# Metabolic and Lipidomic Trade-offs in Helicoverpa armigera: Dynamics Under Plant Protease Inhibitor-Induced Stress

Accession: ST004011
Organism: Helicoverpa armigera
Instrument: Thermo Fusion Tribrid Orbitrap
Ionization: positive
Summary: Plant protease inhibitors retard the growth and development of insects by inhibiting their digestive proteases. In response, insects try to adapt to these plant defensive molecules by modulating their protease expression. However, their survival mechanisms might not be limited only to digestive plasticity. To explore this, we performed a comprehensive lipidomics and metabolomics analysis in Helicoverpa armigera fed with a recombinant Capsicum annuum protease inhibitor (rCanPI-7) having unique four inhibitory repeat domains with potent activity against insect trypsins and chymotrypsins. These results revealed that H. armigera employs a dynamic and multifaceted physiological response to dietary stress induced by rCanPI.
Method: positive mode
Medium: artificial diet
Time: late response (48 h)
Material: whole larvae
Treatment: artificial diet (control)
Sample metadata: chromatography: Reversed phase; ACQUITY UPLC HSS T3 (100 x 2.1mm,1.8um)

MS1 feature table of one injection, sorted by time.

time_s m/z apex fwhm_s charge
864 886.751 2.3e6 11 1
864 923.784 1.7e6 9 1
864 880.798 1.2e6 12 1
868 806.724 1.1e7 11 1
870 884.772 2.6e7 11 1
870 705.583 6.5e6 9 1
870 727.639 1.8e6 7 1
870 863.712 1.7e6 9 1
871 700.629 2.3e8 9 1
871 858.756 7.2e7 11 1
871 794.724 6.2e7 9 1
871 832.740 3.2e7 11 1
871 920.824 2.2e7 28 1
871 683.602 2.0e7 9 1
871 895.817 5.5e6 10 1
871 768.709 3.7e6 9 1
871 703.627 2.8e6 9 1
871 825.695 2.8e6 5 1
871 799.679 1.3e6 5 -
871 932.829 1.2e6 30 1
873 846.755 2.0e8 16 1
873 820.740 9.7e7 10 1
873 849.765 7.5e6 14 -
873 823.750 2.9e6 10 1
873 851.711 2.9e6 9 1
876 872.771 6.9e8 16 1
876 898.787 5.3e8 14 1
876 877.726 7.2e6 16 -
876 873.724 3.0e6 14 -
876 946.845 2.9e6 21 1
876 873.824 2.6e6 14 -
876 218.191 1.4e6 14 2
876 224.695 1.1e6 14 2
876 599.504 1.1e6 14 -
878 898.839 3.1e6 10 -
878 872.707 2.3e6 12 1
878 898.719 1.8e6 10 1
883 860.771 1.0e8 9 1
883 886.786 3.9e7 9 1
883 808.740 7.4e6 10 1
883 903.742 6.0e6 14 1
883 878.729 5.2e6 16 -
883 925.798 3.9e6 14 1
883 912.802 1.9e6 9 1
883 865.727 1.6e6 7 -
883 782.724 1.2e6 9 1
883 924.802 1.2e6 12 -
883 976.890 1.0e6 7 -
885 834.755 4.8e7 9 1
885 898.745 2.5e6 12 -
887 827.710 1.2e6 7 -
889 822.755 7.4e7 15 1
889 797.743 1.3e6 17 -
890 874.709 1.4e6 14 -
892 874.837 4.7e6 10 -
892 874.852 1.9e6 9 -
892 218.699 1.2e6 15 -
894 852.783 1.9e6 14 -
894 936.803 1.4e6 15 1
895 874.787 1.1e9 15 1
895 900.802 4.7e8 15 1
895 848.771 2.3e8 17 1
895 218.695 2.3e6 15 2
895 218.946 1.4e6 15 -
897 879.741 8.2e6 15 1
897 601.520 3.6e6 14 1
897 927.817 3.2e6 14 1
897 926.819 3.0e6 14 -
897 575.504 2.9e6 14 1
897 722.703 1.9e6 12 -
897 218.949 1.0e6 15 -
899 862.787 4.8e7 8 1
899 888.802 3.2e7 8 1
899 836.771 1.8e7 10 1
899 905.757 3.4e6 14 1
899 853.727 2.0e6 17 1
899 810.756 1.6e6 8 1
900 914.818 4.3e6 10 1
905 876.802 9.1e8 19 1
905 850.787 2.2e8 17 1
905 825.775 5.1e6 17 1
905 877.754 3.1e6 19 1
905 877.854 2.5e6 7 -
905 219.199 1.8e6 19 2
905 219.202 1.2e6 17 -
905 877.870 1.1e6 15 -
905 219.449 1.1e6 17 -
907 577.519 5.3e6 15 1
907 876.761 3.4e6 10 1
907 603.535 3.0e6 15 1
907 876.738 2.1e6 19 -
909 902.817 2.6e8 17 1
909 930.840 2.1e6 14 -
909 938.818 1.2e6 17 1
909 850.834 1.2e6 15 -
911 928.833 7.8e6 17 -
911 750.735 1.8e6 12 1
916 890.818 2.6e7 8 1
916 864.803 2.1e7 10 1
916 916.834 8.4e6 8 1
916 881.757 8.4e6 19 1
916 929.836 5.4e6 17 -
916 907.772 2.5e6 19 1
916 855.741 1.9e6 19 1
916 893.826 1.4e6 8 -
916 838.786 1.4e6 8 -
917 839.790 1.2e6 8 -
924 878.817 4.3e8 16 1
924 904.833 2.2e8 16 1
924 605.551 1.2e6 16 -
926 930.849 2.6e7 17 1
926 878.867 2.5e6 14 1
926 854.809 2.2e6 16 1
927 956.865 3.7e6 17 1
927 778.765 1.8e6 10 1
933 892.833 1.5e7 11 1
934 918.849 1.3e7 12 1
934 883.773 6.2e6 32 1
934 909.788 3.5e6 30 1
934 878.777 2.4e6 11 -
934 944.865 1.7e6 14 1
934 876.764 1.4e6 11 -
941 906.848 6.9e7 15 1
941 932.864 4.3e7 16 1
943 958.880 1.5e7 15 1
945 984.896 2.4e6 15 1
947 911.804 3.3e6 22 1
947 806.797 1.1e6 13 1
949 920.865 5.9e6 13 1
949 937.820 2.2e6 20 1
951 946.880 3.4e6 13 1
951 972.896 2.3e6 11 1
956 1012.928 1.4e6 15 1
958 934.880 2.8e7 13 1
960 960.896 1.5e7 15 1
960 986.912 5.4e6 13 1
962 939.835 3.0e6 18 1
962 965.851 2.2e6 18 1
969 948.896 2.7e6 11 1
969 974.911 2.3e6 13 1
978 962.912 1.1e7 13 1
978 988.927 4.3e6 13 1
978 967.867 2.5e6 15 1
